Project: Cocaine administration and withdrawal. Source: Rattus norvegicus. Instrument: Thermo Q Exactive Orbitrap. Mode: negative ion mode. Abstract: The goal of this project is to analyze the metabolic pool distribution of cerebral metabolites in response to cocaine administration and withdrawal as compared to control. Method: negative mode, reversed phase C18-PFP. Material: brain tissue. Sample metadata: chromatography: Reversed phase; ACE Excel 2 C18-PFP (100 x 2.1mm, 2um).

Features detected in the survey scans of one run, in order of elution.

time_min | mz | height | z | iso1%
4.64 | 504.5 | 7.0e3 | - | -
4.64 | 453.3 | 7.0e3 | - | -
4.64 | 638.9 | 5.7e3 | - | -
4.65 | 587.0 | 3.3e4 | - | -
4.65 | 609.3 | 1.6e4 | - | -
4.65 | 588.4 | 1.6e4 | 1 | 25
4.65 | 399.1 | 1.3e4 | 1 | 39
4.65 | 610.3 | 1.1e4 | - | -
4.65 | 463.3 | 9.8e3 | - | -
4.65 | 421.1 | 9.8e3 | - | -
4.65 | 631.1 | 6.1e3 | - | -
4.66 | 299.3 | 2.2e4 | 1 | 15
4.66 | 649.3 | 1.3e4 | 1 | 63
4.66 | 338.3 | 8.6e3 | - | -
4.66 | 791.8 | 8.2e3 | - | -
4.66 | 236.2 | 7.3e3 | - | -
4.66 | 586.2 | 7.1e3 | - | -
4.66 | 604.5 | 6.6e3 | - | -
4.66 | 626.5 | 6.3e3 | - | -
4.66 | 605.4 | 5.7e3 | - | -
4.66 | 416.9 | 2.8e4 | 1 | 33
4.66 | 667.4 | 2.5e4 | 1 | 36
4.66 | 439.2 | 1.8e4 | - | -
4.66 | 644.6 | 1.5e4 | - | -
4.66 | 689.3 | 1.2e4 | 1 | 44
4.66 | 373.2 | 9.5e3 | 1 | 30
4.66 | 522.8 | 8.6e3 | - | -
4.66 | 755.0 | 6.0e3 | 1 | 48
4.67 | 405.3 | 9.2e3 | - | -
4.67 | 901.3 | 6.2e3 | 1 | 88
4.68 | 241.2 | 1.6e4 | - | -
4.68 | 414.4 | 8.6e3 | - | -
4.68 | 375.3 | 8.4e3 | - | -
4.69 | 593.1 | 8.7e3 | 1 | 43
4.69 | 444.1 | 6.8e3 | - | -
4.70 | 424.3 | 7.2e3 | - | -
4.71 | 167.0 | 1.3e4 | - | -
4.71 | 253.2 | 1.3e4 | 1 | 23
4.72 | 364.2 | 2.5e4 | 1 | 28
4.73 | 357.1 | 3.2e4 | 1 | 17
